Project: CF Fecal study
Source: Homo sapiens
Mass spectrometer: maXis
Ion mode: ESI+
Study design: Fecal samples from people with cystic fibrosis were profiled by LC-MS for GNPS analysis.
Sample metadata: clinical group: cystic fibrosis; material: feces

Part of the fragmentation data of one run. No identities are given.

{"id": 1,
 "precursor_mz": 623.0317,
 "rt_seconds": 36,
 "msms": {"540.0052": 999, "623.0363": 614, "558.0173": 535, "331.9525": 501, "475.9854": 414, "393.9746": 380, "456.0033": 380, "413.9773": 308, "352.9421": 298, "206.9648": 287, "351.9617": 287, "415.9734": 227, "309.9503": 224}}

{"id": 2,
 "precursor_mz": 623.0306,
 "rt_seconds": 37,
 "msms": {"623.0295": 999, "540.0077": 689, "393.9637": 443, "455.9819": 335, "415.9714": 308, "333.9479": 288, "125.9907": 276, "539.1278": 258, "475.9937": 256, "329.9559": 241, "353.9584": 239, "413.9782": 236, "477.9897": 222, "395.9766": 214, "558.0251": 207, "351.9628": 199, "311.9446": 187, "354.9454": 182, "291.9438": 177}}

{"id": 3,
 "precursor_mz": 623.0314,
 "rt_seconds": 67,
 "msms": {"623.0295": 999, "540.0062": 585, "477.9903": 551, "247.9319": 408, "333.9547": 358, "415.9599": 358, "396.9612": 342, "373.9580": 333, "558.0162": 327, "476.0005": 321, "455.9964": 296, "287.9400": 271, "393.9668": 265, "351.9576": 258, "354.9413": 249, "289.9407": 230, "331.9504": 208, "332.0043": 205}}

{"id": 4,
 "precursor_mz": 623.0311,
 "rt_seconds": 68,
 "msms": {"540.0048": 999, "623.0274": 687, "455.9857": 426, "331.9534": 413, "477.9875": 332, "289.9459": 289, "311.9455": 266, "332.9364": 248, "232.9198": 246, "413.9766": 231, "247.9355": 220, "475.9955": 216, "558.0175": 193, "393.9717": 183, "370.9546": 162}}

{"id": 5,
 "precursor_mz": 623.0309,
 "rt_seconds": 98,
 "msms": {"475.9937": 999, "540.0051": 802, "623.0317": 730, "413.9771": 605, "477.9885": 466, "331.9550": 443, "351.9599": 437, "558.0219": 408, "245.9381": 368, "188.0106": 347, "393.9683": 324, "415.9676": 304, "353.9601": 275, "349.9664": 235, "455.9842": 217, "289.9413": 203, "334.9299": 185}}

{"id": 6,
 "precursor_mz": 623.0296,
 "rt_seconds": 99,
 "msms": {"623.0292": 999, "393.9674": 760, "540.0070": 751, "415.9701": 632, "475.9914": 475, "455.9907": 399, "477.9960": 390, "290.9313": 329, "287.9485": 253, "373.9623": 245, "558.0135": 242, "541.0042": 198, "540.0965": 195, "268.9823": 192, "289.9993": 192}}

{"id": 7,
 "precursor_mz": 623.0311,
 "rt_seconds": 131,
 "msms": {"540.0073": 999, "623.0331": 766, "477.9848": 696, "393.9705": 657, "475.9934": 447, "204.9734": 440, "413.9812": 370, "541.0088": 322, "329.9576": 313, "558.0239": 297, "289.9377": 278, "455.9810": 274, "559.0350": 249, "311.9359": 246, "456.9853": 236, "349.9618": 204, "394.9750": 204, "309.2447": 201}}

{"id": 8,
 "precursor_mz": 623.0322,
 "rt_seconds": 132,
 "msms": {"623.0312": 999, "540.0107": 495, "455.9833": 426, "541.0101": 361, "393.9695": 314, "331.9575": 311, "477.9873": 290, "287.9419": 249, "250.9111": 238, "274.9288": 238, "475.9978": 205, "558.0170": 203, "309.9509": 195, "351.9615": 186, "457.9809": 160, "125.9965": 145, "229.9179": 138}}

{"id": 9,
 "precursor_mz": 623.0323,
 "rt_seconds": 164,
 "msms": {"623.0301": 999, "540.0095": 658, "558.0103": 550, "393.9695": 458, "287.9470": 408, "371.9755": 385, "331.9507": 353, "352.9484": 350, "455.9872": 308, "309.9528": 279, "354.9495": 267, "475.9903": 267, "351.9623": 256, "311.9460": 247, "289.9480": 238, "274.9346": 235, "288.9370": 212, "541.0076": 206, "125.9880": 203}}

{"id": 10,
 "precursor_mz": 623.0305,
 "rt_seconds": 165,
 "msms": {"623.0293": 999, "540.0023": 609, "558.0148": 457, "477.9840": 410, "392.9750": 283, "393.9712": 273, "333.9493": 253, "351.9651": 236, "475.9890": 226, "289.9461": 221, "455.9170": 219, "287.9402": 209, "415.9669": 209, "352.9482": 189, "186.9612": 166}}

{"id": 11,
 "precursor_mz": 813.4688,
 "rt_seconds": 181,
 "msms": {"407.2384": 999, "323.1954": 400, "371.2177": 305, "408.2409": 225, "389.2287": 177, "324.2003": 116, "245.1865": 96, "372.2198": 82, "390.2337": 80, "210.1107": 64, "325.2066": 58, "409.2406": 55, "196.1371": 48, "373.2260": 44, "248.1494": 42, "230.1382": 40, "307.1979": 30, "276.1467": 28, "186.1158": 28, "246.1846": 26, "353.2108": 26, "229.1629": 25}}

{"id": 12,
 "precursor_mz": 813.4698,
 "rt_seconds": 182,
 "msms": {"407.2390": 999, "323.1970": 479, "371.2177": 390, "408.2420": 322, "389.2275": 228, "372.2191": 130, "196.1314": 108, "245.1857": 94, "353.2060": 88, "390.2310": 83, "409.2488": 78, "354.2089": 75, "324.1991": 69, "210.1148": 56, "307.1969": 38, "335.1932": 35, "230.1381": 34, "231.1444": 34, "164.1053": 32, "325.2070": 27, "211.1150": 25, "246.1898": 25}}

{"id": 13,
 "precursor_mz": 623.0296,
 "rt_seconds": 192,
 "msms": {"623.0328": 999, "540.0095": 758, "475.9881": 543, "477.9932": 528, "413.9782": 489, "130.0627": 457, "289.9431": 399, "415.9789": 374, "457.9733": 363, "310.1703": 356, "393.9659": 324, "291.9388": 305, "309.9508": 305, "559.0207": 288, "290.9298": 284, "331.9529": 284, "131.0839": 262, "159.0826": 241, "455.9850": 241, "558.0251": 230}}

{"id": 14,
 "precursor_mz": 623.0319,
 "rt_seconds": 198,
 "msms": {"540.0105": 999, "623.0376": 986, "475.9974": 983, "393.9718": 697, "397.2086": 580, "477.9932": 519, "351.9609": 443, "203.0994": 431, "269.9358": 415, "204.9750": 407, "331.9486": 391, "204.0779": 387, "415.9716": 346, "455.9814": 314, "413.9776": 302, "456.0519": 286, "352.9435": 262}}

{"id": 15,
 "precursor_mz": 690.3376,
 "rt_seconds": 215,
 "msms": {"213.1231": 999, "245.0950": 260, "214.1249": 257, "690.3353": 160, "478.2205": 96, "479.2211": 85, "230.0861": 84, "301.1212": 81, "570.2927": 76, "329.1201": 73, "348.1323": 72, "175.0877": 70, "528.2864": 69, "636.2941": 67, "672.3170": 53}}

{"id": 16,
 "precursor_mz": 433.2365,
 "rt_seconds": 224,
 "msms": {"433.2355": 999, "256.1537": 110, "269.0897": 97, "144.1038": 94, "304.1272": 92, "316.1661": 85, "276.1310": 83, "120.0799": 79, "253.1443": 78, "211.1410": 71, "216.1233": 68, "157.0817": 66, "187.0871": 58, "228.1294": 57, "231.1741": 56, "151.1109": 55, "159.0963": 55, "130.0615": 46, "110.0726": 45, "130.0843": 45, "133.0967": 45, "201.1180": 45}}

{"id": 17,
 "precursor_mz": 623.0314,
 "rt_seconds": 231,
 "msms": {"623.0359": 999, "540.0071": 734, "413.9804": 639, "393.9708": 560, "229.1532": 538, "475.9958": 534, "290.9346": 516, "558.0146": 516, "269.9380": 483, "310.9945": 418, "247.9320": 367, "455.9862": 356, "414.9534": 342, "351.9582": 331, "477.9873": 283, "339.2211": 276, "415.9665": 276, "457.9950": 269, "291.9540": 254, "143.0787": 236}}

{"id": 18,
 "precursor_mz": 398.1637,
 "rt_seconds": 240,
 "msms": {"277.1432": 999, "259.1324": 169, "231.1352": 167, "278.1452": 161, "217.1208": 157, "203.1032": 151, "241.1262": 140, "187.1057": 140, "398.1602": 138, "165.0914": 85, "218.1254": 82, "163.0750": 80, "151.0744": 76, "185.1608": 70, "189.0932": 67, "396.2361": 63, "213.1222": 57, "244.1054": 54, "211.1504": 47, "215.1043": 46, "135.0838": 43, "230.1490": 43}}

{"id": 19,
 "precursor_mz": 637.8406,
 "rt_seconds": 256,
 "msms": {"229.1542": 999, "583.3087": 144, "226.1192": 134, "230.1613": 114, "355.1629": 95, "584.3081": 93, "333.0562": 90, "358.1900": 81, "517.3118": 78, "325.1977": 77, "602.3253": 72, "498.2278": 65, "333.1555": 65, "341.2123": 62, "601.3258": 61, "316.1197": 54, "475.2908": 54, "334.0606": 54, "435.2032": 54, "246.1136": 51, "635.2906": 51, "185.1624": 50}}

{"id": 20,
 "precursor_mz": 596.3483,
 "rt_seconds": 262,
 "msms": {"344.1714": 999, "593.3279": 854, "345.1736": 630, "343.1667": 529, "594.3336": 369, "346.1821": 148, "470.2656": 100, "468.2419": 98, "126.0929": 79, "285.1611": 78, "596.3424": 63, "347.1875": 56, "219.1108": 56, "227.1541": 42, "299.1317": 41, "225.1404": 39, "467.2414": 39, "470.3174": 38, "592.3106": 37, "299.1737": 37, "226.1433": 34, "271.1404": 34}}

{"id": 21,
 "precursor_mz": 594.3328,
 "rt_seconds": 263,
 "msms": {"343.1647": 999, "344.1688": 792, "591.3134": 706, "592.3211": 461, "345.1728": 308, "594.3326": 79, "467.2354": 76, "466.2266": 75, "346.1788": 57, "590.2961": 55, "301.1524": 53, "592.2654": 48, "180.1001": 46, "254.1393": 45, "256.1174": 42, "271.1378": 41, "469.2570": 40, "348.2072": 39, "181.1002": 37, "272.1468": 33, "285.1674": 28, "468.2366": 27}}

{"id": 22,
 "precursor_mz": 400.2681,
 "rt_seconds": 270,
 "msms": {"400.2694": 999, "398.2549": 110, "135.1146": 106}}

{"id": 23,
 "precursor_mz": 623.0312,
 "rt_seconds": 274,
 "msms": {"623.0319": 999, "393.9701": 904, "477.9862": 630, "540.0084": 565, "331.9560": 410, "621.2745": 403, "415.9825": 379, "167.9974": 332, "413.9710": 328, "288.9298": 291, "558.0051": 288, "287.9425": 281, "475.9788": 281, "129.0985": 264, "603.2845": 247, "274.9324": 240, "455.9801": 234, "289.9415": 223, "168.1101": 217}}

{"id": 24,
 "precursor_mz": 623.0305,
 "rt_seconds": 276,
 "msms": {"623.0269": 999, "393.9743": 502, "540.0007": 465, "351.9611": 452, "475.9852": 390, "333.9474": 322, "477.9828": 293, "413.9767": 288, "558.0167": 277, "291.9380": 251, "304.1696": 235, "207.9820": 204, "331.9586": 196, "245.9375": 191, "269.9386": 165, "415.9671": 165}}

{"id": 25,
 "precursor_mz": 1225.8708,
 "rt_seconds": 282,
 "msms": {"355.2633": 999, "373.2733": 739, "817.5810": 359, "374.2779": 273, "356.2666": 204, "391.2839": 200, "818.5846": 188, "337.2506": 84, "357.2668": 73, "820.6036": 43, "313.2112": 42, "534.0576": 39, "393.2903": 38, "819.5775": 32, "375.2808": 31, "241.1974": 28, "392.2898": 26, "800.5632": 25, "407.1661": 24}}

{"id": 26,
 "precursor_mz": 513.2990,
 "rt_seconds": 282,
 "msms": {"513.2988": 999, "144.1032": 76, "135.1171": 75, "355.2594": 60, "185.1326": 58, "147.0795": 52, "119.0862": 46, "159.1199": 44, "274.1081": 44, "439.3086": 43, "91.0531": 40, "151.0740": 36, "145.1004": 36, "431.2747": 34, "470.2507": 31, "511.3469": 31, "356.2761": 30, "401.2756": 30, "173.1367": 27, "215.0370": 26, "379.2866": 25}}

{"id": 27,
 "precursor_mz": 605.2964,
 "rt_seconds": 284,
 "msms": {"180.1008": 999, "303.1680": 464, "480.2117": 398, "301.1532": 216, "301.1147": 195, "146.0941": 165, "177.1112": 159, "285.1268": 125, "124.0777": 125, "481.2153": 119, "133.0870": 117, "168.1059": 109, "155.0975": 100, "102.0667": 97, "303.1389": 97, "210.1183": 90, "265.1637": 90, "243.1153": 88, "299.1380": 88, "166.0916": 85, "605.2924": 77, "243.1503": 76}}

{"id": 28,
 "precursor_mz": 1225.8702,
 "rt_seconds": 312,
 "msms": {"373.2740": 999, "817.5840": 636, "355.2641": 583, "818.5868": 346, "374.2774": 263, "356.2655": 199, "819.5883": 80, "391.2855": 41, "375.2796": 37, "820.5925": 36, "357.2681": 31, "337.2503": 25, "799.5728": 18, "392.2861": 13, "245.1532": 12, "800.5778": 12, "319.2403": 10}}

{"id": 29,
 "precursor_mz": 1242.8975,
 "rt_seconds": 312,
 "msms": {"373.2740": 999, "426.3217": 652, "834.6089": 575, "355.2633": 361, "835.6144": 304, "374.2765": 255, "817.5822": 177, "427.3244": 163, "391.2844": 131, "431.2761": 127, "818.5844": 126, "356.2660": 92, "839.5643": 82, "836.6144": 67, "819.5853": 39, "392.2878": 38, "799.5737": 34, "375.2801": 31, "428.3282": 30, "781.5736": 23, "840.5768": 21, "800.5745": 19}}

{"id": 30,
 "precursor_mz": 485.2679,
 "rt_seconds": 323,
 "msms": {"162.1119": 999, "485.2666": 205, "163.1161": 141, "426.1919": 131, "324.1610": 77, "342.1728": 44, "427.1921": 30, "103.0361": 25, "325.1681": 25, "190.0134": 24, "483.2902": 23, "428.1909": 22, "164.1172": 18, "466.3129": 18, "145.0563": 17, "465.3082": 17, "343.1766": 16}}

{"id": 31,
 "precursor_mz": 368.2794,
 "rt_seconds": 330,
 "msms": {"368.2794": 999, "189.1611": 108, "366.2464": 71, "144.1075": 56, "348.2055": 56}}

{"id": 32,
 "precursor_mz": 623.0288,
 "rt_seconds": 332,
 "msms": {"623.0276": 999, "331.9514": 995, "540.0018": 880, "457.9803": 730, "477.9909": 636, "415.9718": 543, "351.9638": 505, "558.0190": 490, "329.9592": 460, "393.9702": 419, "413.9784": 404, "268.9814": 378, "621.4096": 299, "475.9875": 296, "455.9867": 273, "444.3322": 266, "271.9309": 262, "371.9767": 240, "394.9633": 240, "559.0065": 240, "416.9723": 236}}

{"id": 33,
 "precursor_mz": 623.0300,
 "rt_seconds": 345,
 "msms": {"623.0291": 999, "540.0022": 913, "415.9688": 504, "475.9837": 437, "477.9825": 433, "558.0219": 343, "455.9910": 273}}

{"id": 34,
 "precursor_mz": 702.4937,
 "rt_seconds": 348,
 "msms": {"288.2890": 999, "270.2793": 389, "437.1927": 171, "289.2947": 151, "702.4852": 118, "271.2825": 91, "270.3180": 78, "286.2730": 74, "240.2684": 69, "252.2682": 63, "119.0823": 50, "415.2054": 46}}

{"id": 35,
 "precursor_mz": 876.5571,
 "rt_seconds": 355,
 "msms": {"484.2671": 999, "299.2576": 772, "485.2699": 343, "155.0120": 155, "300.2604": 153, "379.2232": 150, "466.2584": 106, "173.0207": 74, "312.2522": 71, "313.2594": 49, "486.2700": 48, "260.0543": 45, "357.2774": 37, "109.0983": 34, "171.1119": 34, "487.3387": 33}}

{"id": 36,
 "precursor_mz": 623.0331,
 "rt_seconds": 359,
 "msms": {"540.0059": 999, "623.0312": 782, "558.0151": 625, "290.9262": 599, "475.9910": 500, "457.9888": 465, "186.9576": 381, "331.9507": 358, "351.9662": 324, "289.9435": 286, "393.9666": 274, "206.0979": 248, "413.9752": 240}}

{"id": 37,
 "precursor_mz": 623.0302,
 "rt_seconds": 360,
 "msms": {"623.0318": 999, "539.9983": 637, "331.9565": 634, "477.9908": 464, "415.9776": 418, "413.9846": 411, "393.9752": 407, "607.3959": 354, "455.9834": 312, "373.9705": 301, "475.9991": 290, "289.9441": 273, "606.3716": 259, "309.9492": 255}}

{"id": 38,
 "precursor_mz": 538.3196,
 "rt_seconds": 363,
 "msms": {"165.0909": 999, "417.2993": 841, "418.3036": 293, "166.0898": 180, "245.0490": 168, "177.0887": 123, "441.3389": 113, "265.2162": 111, "538.3161": 101, "399.2879": 99, "205.1234": 89, "419.3012": 87, "459.3408": 77, "189.0874": 76, "203.1054": 75, "191.1060": 72, "371.2952": 70, "137.0974": 63, "400.2896": 60, "308.2720": 58, "206.1177": 54, "149.1329": 53}}

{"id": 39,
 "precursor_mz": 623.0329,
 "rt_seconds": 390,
 "msms": {"623.0359": 999, "540.0018": 810, "324.2884": 490, "331.9521": 316, "558.0141": 278, "393.9743": 259, "415.9828": 250}}

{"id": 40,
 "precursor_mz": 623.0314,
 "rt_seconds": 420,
 "msms": {"540.0071": 999, "393.9681": 816, "558.0190": 536, "623.0290": 501, "455.9846": 470, "475.9977": 384, "619.3613": 337, "620.3665": 280, "351.9651": 255, "415.9700": 255, "413.9745": 230, "443.2430": 224, "459.2106": 211, "349.9587": 205, "461.2367": 202, "477.9867": 199, "540.1865": 199}}

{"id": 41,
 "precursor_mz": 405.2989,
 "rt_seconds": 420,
 "msms": {"151.0752": 999, "191.1075": 313, "387.2888": 255, "403.2862": 103, "177.0914": 98, "123.0774": 81, "152.0805": 75, "201.1240": 74, "161.0978": 68, "192.1067": 61, "388.2847": 59, "176.0844": 47, "337.2474": 47}}

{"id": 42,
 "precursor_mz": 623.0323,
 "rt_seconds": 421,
 "msms": {"623.0285": 999, "540.0037": 935, "475.9921": 730, "455.9899": 638, "477.9835": 617, "393.9725": 400, "457.9792": 319, "620.3641": 234}}

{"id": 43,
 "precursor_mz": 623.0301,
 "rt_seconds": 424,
 "msms": {"623.0303": 999, "413.9776": 778, "415.9749": 737, "165.0937": 529, "393.9708": 497, "208.9629": 493, "539.9988": 461, "558.0062": 373, "248.9892": 355, "331.9552": 290}}

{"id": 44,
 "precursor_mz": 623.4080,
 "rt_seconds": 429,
 "msms": {"165.0909": 999, "427.3550": 399, "166.0939": 108, "428.3578": 105, "623.4077": 96, "393.9743": 68, "205.1207": 67, "179.1036": 65, "455.9789": 62, "351.9638": 54, "558.0163": 53, "413.9678": 50, "540.0076": 42, "137.0936": 41, "203.1050": 40, "269.9324": 40, "445.3643": 40, "191.1098": 40, "605.3987": 39, "206.1219": 38, "371.2938": 38, "475.9995": 35}}

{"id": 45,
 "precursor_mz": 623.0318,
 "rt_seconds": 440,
 "msms": {"165.0901": 999, "623.0391": 360, "415.9709": 192, "620.3129": 159, "446.3719": 157, "540.0148": 156, "445.3670": 141, "558.0195": 122, "166.0954": 92, "621.2979": 90, "541.0070": 86}}

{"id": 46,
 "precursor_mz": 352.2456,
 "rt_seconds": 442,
 "msms": {"352.2469": 999, "349.3162": 55}}

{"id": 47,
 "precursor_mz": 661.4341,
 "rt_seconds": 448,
 "msms": {"229.1543": 999, "661.4368": 275, "230.1601": 127, "231.1572": 66, "269.0480": 57, "321.2355": 50}}

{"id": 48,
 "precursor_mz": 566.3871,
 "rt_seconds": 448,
 "msms": {"165.0905": 999, "427.3589": 545, "166.0950": 239, "548.3726": 115, "428.3632": 113, "205.1230": 111, "566.3804": 99, "191.1085": 83, "445.3717": 73, "149.1331": 55, "167.0970": 55, "358.2782": 50, "151.0773": 49, "429.3615": 49, "261.2574": 45, "371.2953": 40}}

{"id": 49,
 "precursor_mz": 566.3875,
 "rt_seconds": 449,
 "msms": {"165.0909": 999, "427.3565": 611, "166.0949": 169, "428.3607": 112, "151.0747": 102, "566.3864": 91, "205.1238": 76, "137.0964": 63, "189.0899": 59, "177.0891": 56, "429.3633": 49, "549.3785": 43, "203.1005": 42, "371.2967": 42, "219.1372": 36}}

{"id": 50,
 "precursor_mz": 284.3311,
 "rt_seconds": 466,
 "msms": {"284.3304": 999}}

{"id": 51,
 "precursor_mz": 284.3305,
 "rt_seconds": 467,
 "msms": {"284.3305": 999, "105.0700": 60}}

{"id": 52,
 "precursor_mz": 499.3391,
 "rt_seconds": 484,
 "msms": {"499.3383": 999, "497.4836": 203, "497.3556": 60, "346.2764": 51, "161.1332": 43, "481.3291": 40, "495.4703": 30}}

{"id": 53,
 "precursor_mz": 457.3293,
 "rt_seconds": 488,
 "msms": {"457.3296": 999, "455.3334": 176, "165.0882": 20, "274.8729": 12}}

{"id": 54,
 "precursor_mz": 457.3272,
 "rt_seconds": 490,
 "msms": {"457.3255": 999, "165.0888": 80, "455.3443": 32}}

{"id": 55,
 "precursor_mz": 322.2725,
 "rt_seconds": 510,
 "msms": {"322.2711": 999, "321.2411": 252}}

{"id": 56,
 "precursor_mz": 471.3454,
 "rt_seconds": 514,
 "msms": {"471.3447": 999, "151.0748": 16, "433.3484": 14}}

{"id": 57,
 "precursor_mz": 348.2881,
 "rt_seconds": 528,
 "msms": {"348.2880": 999, "347.3445": 157}}

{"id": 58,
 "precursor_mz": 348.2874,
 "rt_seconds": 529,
 "msms": {"348.2893": 999, "347.3460": 333, "347.2533": 69}}

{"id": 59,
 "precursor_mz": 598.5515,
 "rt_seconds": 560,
 "msms": {"200.1634": 999, "598.5516": 976, "201.1679": 231, "297.2781": 229, "182.1515": 196, "382.3683": 166, "265.2529": 79, "298.2554": 62, "579.5314": 59, "383.3667": 56, "156.1444": 50, "313.2781": 49}}

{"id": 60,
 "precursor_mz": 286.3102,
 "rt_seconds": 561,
 "msms": {"286.3098": 999, "243.2311": 107, "207.2052": 91, "244.2332": 79, "261.2433": 78}}

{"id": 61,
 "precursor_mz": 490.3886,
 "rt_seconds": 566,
 "msms": {"490.3898": 999, "206.0784": 134, "400.3566": 105, "428.3514": 83, "446.3561": 61, "224.0951": 52, "203.1327": 52, "161.0938": 51}}

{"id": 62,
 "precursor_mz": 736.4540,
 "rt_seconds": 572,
 "msms": {"308.0913": 999, "184.0723": 506, "165.0912": 415, "162.0213": 317, "179.0459": 268, "306.2784": 250, "736.4533": 232, "233.0578": 136, "310.0935": 133, "309.0927": 104, "734.5687": 104, "130.0561": 102, "170.0261": 101, "429.3757": 99, "185.0718": 88, "179.1069": 69, "313.2773": 67, "733.6495": 63, "607.4144": 58, "166.0927": 51}}

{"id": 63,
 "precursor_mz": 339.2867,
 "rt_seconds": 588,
 "msms": {"339.2864": 999, "337.2755": 141, "337.2369": 42, "296.1471": 41}}
